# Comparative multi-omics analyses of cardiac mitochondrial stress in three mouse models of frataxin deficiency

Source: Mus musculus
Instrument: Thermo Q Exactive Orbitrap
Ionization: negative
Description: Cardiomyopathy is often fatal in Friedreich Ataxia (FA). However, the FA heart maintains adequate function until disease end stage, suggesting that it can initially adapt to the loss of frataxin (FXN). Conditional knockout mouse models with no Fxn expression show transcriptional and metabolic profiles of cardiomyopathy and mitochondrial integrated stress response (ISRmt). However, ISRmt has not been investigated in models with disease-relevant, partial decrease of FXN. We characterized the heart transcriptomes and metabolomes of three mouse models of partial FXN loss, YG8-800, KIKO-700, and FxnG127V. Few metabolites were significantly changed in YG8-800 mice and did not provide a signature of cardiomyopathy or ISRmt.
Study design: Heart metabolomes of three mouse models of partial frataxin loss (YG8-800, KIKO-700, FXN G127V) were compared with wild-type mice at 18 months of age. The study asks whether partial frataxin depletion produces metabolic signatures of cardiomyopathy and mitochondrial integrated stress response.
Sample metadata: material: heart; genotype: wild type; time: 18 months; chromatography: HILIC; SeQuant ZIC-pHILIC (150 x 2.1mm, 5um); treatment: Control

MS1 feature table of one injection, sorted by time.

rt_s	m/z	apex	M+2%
498	119.039	2.8e4	-
498	255.133	2.7e4	-
498	253.093	2.3e4	-
498	227.015	2.2e4	-
500	201.049	5.4e4	-
500	340.086	4.2e4	-
500	117.929	3.5e4	-
500	316.088	2.4e4	-
500	181.025	1.9e4	-
501	168.078	4.8e4	-
501	116.068	3.5e4	-
501	168.005	2.9e4	-
501	241.217	2.2e4	-
501	149.945	2.2e4	-
501	253.117	2.1e4	-
501	218.006	2.1e4	-
502	338.071	3.7e4	-
502	420.074	3.6e4	-
502	172.015	3.1e4	-
503	196.059	1.5e5	-
503	256.068	6.7e4	-
503	203.104	4.5e4	-
503	184.073	4.5e4	-
503	141.011	4.2e4	-
503	364.087	3.5e4	-
503	502.077	3.1e4	-
505	253.031	1.3e5	-
505	159.077	3.1e4	-
506	222.135	1.8e5	-
506	282.084	1.6e5	-
506	199.033	6.8e4	-
506	89.007	2.4e4	-
506	198.975	2.1e4	-
506	165.067	2.0e4	-
507	217.083	9.4e4	-
507	208.073	3.4e4	-
507	201.013	2.0e4	-
509	255.019	9.4e4	-
509	101.981	4.1e4	-
509	225.994	3.3e4	-
510	187.038	1.5e5	-
510	211.082	9.0e4	-
510	214.057	5.4e4	-
510	189.035	4.8e4	-
510	258.984	3.1e4	-
510	368.006	3.1e4	-
510	367.029	2.0e4	-
511	235.954	1.3e5	-
511	119.947	1.0e5	-
511	322.114	4.3e4	-
511	121.944	3.9e4	-
511	236.980	3.5e4	-
511	256.020	3.5e4	-
511	119.038	3.0e4	-
511	148.970	3.0e4	-
511	153.998	2.6e4	-
511	168.041	2.2e4	-
512	204.000	5.5e4	-
512	286.003	5.3e4	-
512	176.981	4.6e4	-
512	274.066	3.7e4	-
512	529.037	2.0e4	-
514	189.088	2.0e5	-
514	236.992	5.9e4	-
514	263.117	3.9e4	-
514	273.076	3.5e4	-
514	290.136	3.3e4	-
514	343.037	3.0e4	-
514	177.032	2.5e4	-
514	271.091	2.2e4	-
514	425.040	2.0e4	-
515	213.013	2.8e5	-
515	213.124	1.1e5	-
515	185.994	5.7e4	-
515	141.012	3.9e4	-
515	204.012	1.9e4	-
516	169.018	2.8e5	-
516	210.038	2.3e5	-
516	320.062	6.1e4	-
516	139.051	5.1e4	-
516	292.041	4.4e4	-
516	279.060	3.6e4	-
516	352.050	3.3e4	-
516	302.001	2.9e4	-
516	187.991	1.9e4	-
517	280.069	7.4e4	-
517	302.051	5.4e4	-
517	270.047	3.4e4	-
517	168.066	2.4e4	-
519	150.001	5.9e4	-
519	141.023	3.9e4	-
519	177.048	2.5e4	-
520	195.044	2.5e5	-
520	217.003	2.2e5	-
520	325.040	3.8e4	-
520	177.019	2.0e4	-
521	156.991	2.1e5	-
521	303.060	5.6e4	-
521	121.004	2.2e4	-
522	152.023	1.3e5	-
522	347.034	4.9e4	-
522	108.020	4.2e4	-
522	149.046	3.6e4	-
522	291.027	2.3e4	-
522	117.039	2.1e4	-
523	142.020	2.5e5	-
523	129.056	2.0e5	-
523	143.021	5.3e4	-
523	253.050	4.0e4	-
523	384.125	3.8e4	-
523	384.112	3.1e4	-
525	155.010	2.1e5	-
525	265.030	9.2e4	-
525	362.131	6.7e4	-
525	278.078	3.5e4	-
525	298.079	2.2e4	-
525	307.041	2.1e4	-
525	182.032	2.0e4	-
525	196.011	1.9e4	-
526	187.109	1.4e5	-
526	225.055	1.4e5	-
526	112.015	7.6e4	-
526	131.010	4.1e4	-
526	180.034	4.0e4	-
526	272.098	3.3e4	-
526	149.990	3.1e4	-
526	243.036	3.0e4	-
526	175.025	2.7e4	-
526	109.008	2.7e4	-
526	256.086	2.3e4	-
526	431.207	2.2e4	-
527	302.122	2.9e5	-
527	127.001	1.9e5	-
527	253.093	6.1e4	-
527	220.110	3.9e4	-
527	193.072	3.1e4	-
527	173.057	3.0e4	-
527	188.093	2.6e4	-
527	88.012	2.5e4	-
527	177.034	2.2e4	-
527	272.125	2.2e4	-
527	166.994	2.0e4	-
528	183.027	1.8e5	-
528	187.072	1.3e5	-
528	223.093	9.7e4	-
528	357.180	3.4e4	-
528	145.062	2.8e4	-
528	341.219	2.8e4	-
530	381.224	2.9e5	-
530	206.103	2.9e5	-
530	196.074	2.5e5	34
530	94.981	1.6e5	-
530	542.329	1.4e5	-
530	182.013	1.4e5	-
530	209.030	8.1e4	-
530	379.245	7.1e4	-
530	544.309	5.6e4	-
530	624.334	4.9e4	-
530	222.098	4.3e4	-
530	344.133	4.0e4	-
530	463.228	3.9e4	-
530	250.129	3.2e4	-
530	221.117	3.1e4	-
530	461.248	3.1e4	-
530	89.047	3.0e4	-
530	703.434	2.7e4	-
530	701.455	2.5e4	-
530	225.038	2.4e4	-
530	518.285	2.2e4	-
530	130.957	2.2e4	-
530	160.025	1.9e4	-
531	169.098	2.6e5	-
531	540.350	8.1e4	-
531	217.119	6.8e4	-
531	130.015	5.9e4	-
531	144.103	5.3e4	-
531	154.062	4.9e4	-
531	184.061	4.4e4	-
531	204.124	3.8e4	-
531	132.067	3.5e4	-
531	262.129	2.7e4	-
531	293.176	2.4e4	-
531	192.103	2.1e4	-
532	201.088	1.8e5	-
532	118.051	1.0e5	-
532	99.045	4.9e4	-
532	154.037	3.2e4	-
532	165.041	2.2e4	-
532	502.277	2.2e4	-
532	345.094	2.1e4	-
532	545.231	2.0e4	-
532	255.110	2.0e4	-
532	139.007	2.0e4	-
533	341.172	9.1e4	-
533	87.020	8.8e4	-
533	263.097	5.0e4	-
533	171.077	3.8e4	-
533	139.038	3.6e4	-
535	190.036	1.9e5	-
535	198.090	9.1e4	-
535	281.108	8.3e4	-
535	300.143	5.6e4	-
535	208.119	5.6e4	-
535	155.082	4.5e4	-
535	228.085	3.2e4	-
535	238.093	2.6e4	-
535	339.192	2.3e4	-
535	209.024	2.2e4	-
535	162.031	2.1e4	-
535	239.077	2.0e4	-
536	343.187	2.0e5	-
536	237.098	1.6e5	-
536	179.056	1.1e5	-
536	423.175	5.4e4	-
536	319.143	3.6e4	-
536	119.030	3.4e4	-
536	236.077	2.7e4	-
536	220.083	2.0e4	-
537	215.033	1.3e5	-
537	271.105	6.3e4	-
537	248.035	5.8e4	-
537	217.030	4.4e4	-
537	346.162	3.8e4	-
538	138.023	6.4e4	-
538	272.054	4.4e4	-
538	163.040	3.3e4	-
538	299.006	3.1e4	-
538	327.130	2.9e4	-
538	181.062	2.1e4	-
540	262.070	2.7e5	-
540	344.073	7.6e4	-
540	265.044	5.9e4	-
540	246.057	5.9e4	-
540	383.122	4.2e4	-
540	322.078	4.0e4	-
540	284.051	3.9e4	-
540	242.052	3.9e4	-
540	213.054	3.8e4	-
540	299.073	3.6e4	-
540	119.039	3.4e4	-
540	354.031	2.5e4	-
540	202.048	2.1e4	-
540	366.055	2.1e4	-
540	176.002	2.0e4	-
540	426.076	1.9e4	-
541	238.025	4.8e4	-
541	176.981	4.7e4	-
541	391.154	2.9e4	-
541	404.081	2.7e4	-
541	101.981	1.9e4	-
542	343.037	2.4e4	-
542	201.113	2.4e4	-
543	126.905	1.2e5	-
543	119.947	6.0e4	-
543	178.978	2.2e4	-
545	159.077	1.1e5	-
545	447.035	6.4e4	-
545	89.002	3.2e4	-
545	124.986	2.3e4	-
545	148.040	2.2e4	-
545	262.955	2.2e4	-
545	178.014	2.0e4	-
545	174.992	2.0e4	-
546	283.029	2.6e5	15
546	365.031	1.3e5	16
546	261.066	2.5e4	-
546	463.010	2.3e4	-
546	241.081	2.1e4	-
547	209.969	1.8e5	-
547	236.992	6.9e4	-
547	149.987	4.5e4	-
547	288.998	2.5e4	-
549	206.994	9.7e4	-
549	317.018	4.1e4	-
549	79.957	2.8e4	-
549	272.972	2.8e4	-
549	185.022	2.3e4	-
549	146.908	2.1e4	-
550	250.081	2.5e5	-
550	298.957	1.5e5	-
550	332.084	5.4e4	-
550	125.991	5.3e4	-
550	182.950	4.0e4	-
550	203.030	3.2e4	-
550	434.108	3.1e4	-
550	392.093	3.0e4	-
550	376.934	2.8e4	-
550	342.043	2.4e4	-
550	146.973	2.0e4	-
551	226.036	6.6e4	-
551	253.055	5.5e4	-
551	310.089	3.6e4	-
551	248.057	2.5e4	-
551	291.121	1.9e4	-
553	155.046	1.7e5	-
553	228.033	2.0e4	-
554	167.035	8.9e4	-
555	255.096	7.0e4	-
555	145.062	5.3e4	-
555	119.031	3.1e4	-
555	352.092	2.5e4	-
556	199.038	8.5e4	-
556	149.988	4.9e4	-
556	231.052	2.6e4	-
558	234.976	2.3e4	-
559	114.031	1.5e5	-
559	381.051	4.8e4	-
559	97.004	4.5e4	-
559	368.124	3.9e4	-
559	140.010	3.7e4	-
559	417.571	3.0e4	-
559	258.984	2.8e4	-
559	195.010	2.7e4	-
559	201.124	2.2e4	-
560	214.996	8.5e4	-
560	220.032	8.2e4	-
560	193.013	7.3e4	-
560	403.046	4.8e4	-
560	158.034	4.7e4	-
560	242.014	4.3e4	-
560	337.063	3.5e4	-
560	296.998	3.2e4	-
560	299.048	3.0e4	-
560	261.022	2.5e4	-
560	343.025	2.4e4	-
560	139.007	2.0e4	-
562	321.043	1.3e5	-
562	216.992	3.0e4	-
562	463.055	2.6e4	-
562	419.065	2.4e4	-
562	245.043	2.3e4	-
562	450.128	2.0e4	-
564	171.066	1.3e5	-
564	168.034	3.8e4	-
566	141.011	3.4e4	-
566	285.045	2.8e4	-
567	241.093	8.7e4	-
567	340.987	2.2e4	-
569	305.023	1.1e5	-
569	383.114	9.2e4	-
569	263.012	5.6e4	-
569	205.083	4.5e4	-
569	173.057	2.8e4	-
569	529.038	2.7e4	-
569	381.008	2.3e4	-
570	223.020	2.3e5	-
570	352.105	1.0e5	-
570	246.981	8.1e4	-
570	175.072	7.5e4	-
570	387.026	5.4e4	-
570	280.978	2.4e4	-
570	330.060	2.1e4	-
570	248.057	2.1e4	-
571	116.972	2.1e5	-
571	272.883	1.0e5	-
571	313.931	8.4e4	-
571	118.969	7.6e4	-
571	174.955	5.2e4	-
571	263.032	3.9e4	-
571	192.911	3.7e4	-
571	328.984	3.2e4	-
571	420.144	2.6e4	-
571	254.961	2.2e4	-
571	198.975	2.2e4	-
571	230.010	2.0e4	-
573	195.906	1.2e5	-
573	232.925	7.5e4	-
573	345.015	3.4e4	-
573	237.950	2.5e4	-
573	178.973	2.4e4	-
573	266.006	2.3e4	-
573	273.883	2.1e4	-
573	338.109	2.0e4	-
573	262.955	2.0e4	-
574	168.005	2.0e5	-
574	117.929	5.1e4	-
574	204.970	3.1e4	-
574	196.903	2.7e4	-
575	232.979	1.6e5	-
575	164.039	1.4e5	-
575	154.947	6.8e4	-
575	246.042	4.2e4	-
575	236.953	3.2e4	-
577	196.029	5.9e4	-
577	141.012	2.5e4	-
577	169.025	2.1e4	-
578	288.909	4.3e4	-
578	130.957	2.5e4	-
579	210.932	2.5e5	-
579	286.912	1.0e5	-
579	173.957	7.4e4	-
579	455.097	5.0e4	-
579	204.088	4.4e4	-
579	253.093	3.4e4	-
579	236.078	2.2e4	-
579	146.082	2.1e4	-
580	149.045	1.7e5	-
580	806.132	1.3e5	-
580	209.934	6.1e4	-
580	275.054	5.9e4	-
